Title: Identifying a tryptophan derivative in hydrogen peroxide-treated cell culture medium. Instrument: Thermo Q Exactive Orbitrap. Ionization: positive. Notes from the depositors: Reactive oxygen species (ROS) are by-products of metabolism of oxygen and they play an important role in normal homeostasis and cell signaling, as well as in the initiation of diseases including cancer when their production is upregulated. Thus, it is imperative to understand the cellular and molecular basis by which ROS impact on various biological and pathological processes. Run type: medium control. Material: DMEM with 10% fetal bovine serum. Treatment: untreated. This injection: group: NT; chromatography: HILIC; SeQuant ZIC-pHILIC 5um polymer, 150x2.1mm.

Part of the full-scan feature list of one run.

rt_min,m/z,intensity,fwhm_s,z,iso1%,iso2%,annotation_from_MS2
10.88,132.1601,4.2e5,9,-,-,-,
10.91,130.0629,9.6e6,12,1,3,-,
10.91,90.0706,4.7e5,8,-,-,-,
10.91,91.0365,4.1e5,12,-,-,-,
10.93,156.0764,6.6e7,18,1,6,-,histidine; C6H9N3O2 [M+H]+
10.93,91.0524,4.3e7,13,1,3,-,
10.93,90.0554,3.5e7,13,1,2,4,
10.93,94.0624,6.4e6,11,-,-,-,
10.93,260.0729,4.0e5,17,1,11,-,
10.96,110.0714,8.7e6,17,1,4,-,C5H8N3+
10.96,156.0409,7.5e5,15,1,7,-,
10.96,156.1127,4.5e5,14,-,-,-,
10.98,118.0792,4.1e6,15,-,-,-,
10.98,156.1112,7.1e5,17,-,-,-,
10.98,91.0680,5.6e5,10,-,-,-,
10.98,90.0710,4.4e5,5,-,-,-,
11.01,165.0875,3.3e7,17,-,-,-,
11.01,164.0844,1.3e6,14,-,-,-,
11.01,90.0918,7.9e5,15,-,-,-,
11.01,187.0693,6.7e5,14,-,-,-,
11.03,212.0944,1.3e7,37,1,6,-,
11.03,203.0520,2.9e6,12,1,5,-,
11.03,178.0582,1.6e6,12,1,5,-,
11.03,238.0912,5.9e5,15,1,10,-,
11.03,157.0735,4.9e5,14,-,-,-,
11.03,104.0709,4.5e5,17,-,-,-,
11.05,144.9820,2.1e6,29,-,-,-,
11.05,234.0762,7.3e5,23,1,7,-,
11.05,171.1123,4.7e5,39,-,-,-,
11.09,148.1058,2.1e6,7,-,-,-,
11.11,170.0549,1.2e7,10,1,3,-,
11.11,152.0444,6.0e5,10,-,-,-,
11.11,158.1536,5.0e5,31,-,-,-,
11.14,148.0399,3.7e6,9,-,-,-,
11.14,110.0272,1.8e6,10,-,-,-,
11.14,131.0191,1.8e6,9,-,-,-,
11.14,309.0869,1.1e6,13,1,12,-,
11.14,308.0899,8.6e5,13,1,10,20,
11.14,317.1204,6.5e5,9,-,-,-,
11.14,186.0286,5.9e5,12,-,-,-,
11.16,148.1053,5.2e6,6,1,6,-,
11.16,146.0923,4.1e6,12,1,4,-,
11.16,131.0203,1.6e6,10,-,-,-,
11.16,147.9750,1.5e6,8,-,-,-,
11.16,148.1721,8.8e5,6,-,-,-,
11.16,130.9648,6.9e5,7,-,-,-,
11.19,147.0763,1.1e7,14,-,-,-,Glutamine; C5H10N2O3 [M+H]+
11.22,148.0730,5.0e8,15,1,6,1,
11.22,131.0467,2.3e8,15,1,5,-,
11.22,130.0498,5.3e7,17,-,-,-,C5H8NO3+
11.22,85.0419,4.6e7,14,1,4,-,
11.22,172.0729,1.2e7,15,1,5,-,
11.22,102.0683,5.3e6,13,1,3,-,
11.22,149.0702,2.4e6,15,1,5,-,
11.22,295.1386,1.6e6,11,1,11,-,
11.22,359.1598,3.9e5,15,1,20,-,
11.24,148.0398,5.1e6,14,1,4,-,
11.24,131.0741,2.9e6,8,-,-,-,
11.24,85.0562,6.9e5,8,-,-,-,
11.27,126.0219,2.3e7,12,1,1,3,
11.27,147.9751,1.6e6,6,-,-,-,
11.27,148.1707,1.1e6,6,-,-,-,
11.27,130.9648,8.2e5,6,-,-,-,
11.27,85.0274,6.2e5,15,-,-,-,
11.27,130.0225,6.0e5,15,1,13,21,
11.27,131.1280,5.4e5,8,3,12,-,
11.27,85.0559,5.4e5,17,-,-,-,
11.27,167.0481,4.7e5,11,-,-,-,
11.27,143.0482,4.0e5,11,-,-,-,
11.29,131.0192,2.5e6,6,1,5,-,
11.29,131.0735,2.3e6,18,-,-,-,
11.29,147.9743,6.5e5,7,-,-,-,
11.32,149.0234,6.3e5,10,-,-,-,
11.32,148.0275,4.7e5,12,-,-,-,
11.34,149.0901,9.8e5,6,-,-,-,
11.34,148.0414,7.6e5,9,-,-,-,
11.34,288.0737,4.4e5,14,-,-,-,
11.37,148.0605,6.8e7,13,1,4,6,
11.37,84.0449,5.1e6,12,1,3,-,
11.37,154.0739,3.1e6,11,-,-,-,
11.37,103.0523,2.4e6,14,1,3,-,
11.37,102.0553,1.9e6,13,1,4,4,
11.39,149.0572,8.8e7,13,1,5,1,
11.39,184.1178,1.2e7,13,-,-,-,
11.39,148.0931,7.6e5,11,-,-,-,
11.39,171.0759,5.0e5,14,-,-,-,
11.41,90.0554,4.2e6,13,-,-,-,
11.41,148.0283,6.4e5,8,-,-,-,
11.41,263.0494,4.5e5,42,-,-,-,
11.44,184.0277,1.2e7,15,1,6,-,
11.44,86.0969,3.9e6,18,-,-,-,
11.44,183.9370,2.3e6,11,-,-,-,
11.44,184.2537,6.7e5,12,-,-,-,
11.47,184.0727,1.4e9,18,1,6,1,
11.47,367.1381,1.0e8,17,1,10,1,
11.47,124.9999,5.7e6,18,1,3,-,
11.47,185.0702,3.6e6,18,-,-,-,
11.47,104.1073,9.1e5,17,-,-,-,
11.47,551.2083,6.9e5,14,-,-,-,
11.47,185.0295,6.8e5,18,-,-,-,
11.47,263.0532,5.6e5,35,-,-,-,
11.50,184.1626,9.8e5,10,-,-,-,
11.50,166.0264,6.9e5,17,-,-,-,
11.50,183.8908,5.5e5,14,3,35,-,
11.50,184.3746,4.7e5,15,-,-,-,
11.50,183.3829,4.6e5,15,-,-,-,
11.50,264.0467,4.4e5,30,-,-,-,
11.50,184.7666,4.1e5,18,-,-,-,
11.53,367.0125,6.6e5,12,-,-,-,
11.55,184.0286,9.9e6,6,-,-,-,
11.55,104.0709,6.5e6,12,1,3,-,
11.55,550.2042,4.8e6,12,-,-,-,
11.55,206.0548,3.6e6,30,-,-,-,
11.55,98.9846,1.6e6,24,-,-,-,
11.55,86.0606,1.1e6,12,-,-,-,
11.55,87.0446,1.0e6,15,-,-,-,
11.55,118.0864,8.1e5,11,-,-,-,
11.55,105.0679,6.5e5,11,-,-,-,
11.55,378.1226,6.4e5,17,2,44,-,
11.55,265.0791,5.2e5,16,-,-,-,
11.57,389.1202,1.4e6,16,-,-,-,
11.60,183.9361,2.1e6,7,1,9,-,
11.62,262.0499,1.2e7,43,-,-,-,
11.62,427.1050,3.7e6,23,1,10,-,
11.67,135.0417,4.4e6,10,1,3,-,
11.67,134.0447,3.2e6,10,1,2,4,C4H7NO4 [M+H]+
11.69,139.0551,1.2e6,10,-,-,-,
11.69,395.1601,1.0e6,17,1,16,-,
11.72,399.1281,8.8e5,11,1,11,-,
11.75,76.0399,1.7e7,12,1,2,-,
11.75,216.0626,4.7e6,11,1,4,-,
11.75,173.0207,9.2e5,11,-,-,-,
11.75,118.0844,8.3e5,6,-,-,-,
11.75,118.0372,5.1e5,12,-,-,-,
11.77,184.0284,2.8e6,5,-,-,-,
11.77,77.0369,2.6e6,12,1,2,20,
11.77,238.0443,4.2e5,12,-,-,-,
11.79,301.1262,3.2e6,11,1,7,-,
11.82,118.0612,1.0e8,13,1,0,-,C3H8N3O2+
11.82,119.0582,1.5e7,13,1,3,-,
11.82,119.0644,2.8e6,13,-,-,-,
11.82,329.1478,9.0e5,13,1,9,-,
11.82,101.0350,4.3e5,13,-,-,-,
11.86,118.0844,1.2e6,10,-,-,-,
11.88,106.0501,2.2e7,12,1,3,1,C3H7NO3 [M+H]+
11.88,107.0472,7.5e6,14,1,2,1,
11.88,110.0572,2.2e6,12,-,-,-,
11.88,83.0609,1.2e6,51,-,-,-,
11.88,88.0398,1.1e6,12,1,4,-,
11.88,120.0656,7.6e5,52,-,-,-,
11.88,246.1095,7.4e5,15,1,11,-,
11.90,275.0516,4.5e5,14,1,8,-,
11.90,245.1124,4.4e5,14,-,-,-,
11.90,247.1064,4.1e5,14,-,-,-,
11.95,212.0425,7.2e6,14,1,3,1,
11.95,184.0286,1.1e6,8,-,-,-,
11.98,609.0844,4.3e5,15,1,22,6,
12.04,184.0275,8.9e5,8,-,-,-,
12.08,156.0765,7.9e6,72,-,-,-,histidine; C6H9N3O2 [M+H]+
12.08,165.0877,4.3e6,67,-,-,-,
12.11,110.0715,1.0e6,68,-,-,-,
12.11,400.1404,8.4e5,26,1,7,11,
12.11,401.1374,6.1e5,26,1,10,4,
12.11,399.1435,4.7e5,26,-,-,-,
12.18,184.0285,4.2e5,8,-,-,-,
12.20,192.0320,9.8e6,19,1,6,3,
12.20,196.0392,3.4e6,19,1,2,3,
12.20,150.0340,4.0e5,16,-,-,-,
12.22,146.0268,1.7e6,19,1,3,3,
12.29,144.9819,2.7e6,762,-,-,-,
12.29,118.0793,3.9e5,66,-,-,-,
12.38,164.0665,1.3e6,720,-,-,-,
12.40,146.9800,1.2e6,753,-,-,-,
12.65,335.0728,4.1e6,11,1,9,2,C9H20O11P+
12.68,106.0866,1.6e6,22,1,2,-,
12.68,357.0546,7.3e5,11,1,7,2,
13.09,585.0848,5.3e5,14,1,15,4,
13.11,244.0785,9.4e5,18,1,6,1,
13.11,584.0878,4.3e5,14,-,-,-,
13.13,198.0968,5.2e5,14,1,4,-,
13.15,203.0520,6.1e6,19,1,5,1,
13.18,234.0765,1.5e6,78,-,-,-,
13.18,244.0661,4.3e5,18,-,-,-,
13.46,337.1708,1.2e6,14,-,-,-,
13.46,347.1791,4.6e5,14,1,5,-,
13.53,309.1648,1.1e6,12,1,10,-,
13.56,428.0912,6.2e5,14,1,6,6,
13.56,427.0943,4.5e5,14,-,-,-,
13.79,74.0970,2.7e6,35,1,5,-,
13.99,242.6413,4.9e5,16,2,18,-,
14.04,171.1125,9.2e5,60,1,6,-,C8H15N2O2+
14.12,308.0800,1.6e7,13,2,44,-,
14.12,614.1554,1.2e7,13,-,-,-,
14.12,615.1532,1.1e7,13,1,35,7,
14.14,307.5811,1.6e7,13,-,-,-,
14.14,307.0826,5.4e6,13,-,-,-,
14.14,613.1582,4.0e6,12,-,-,-,
14.17,212.0944,1.5e7,53,1,7,-,
14.26,214.0902,5.2e5,40,-,-,-,
14.44,262.0498,6.3e5,54,-,-,-,
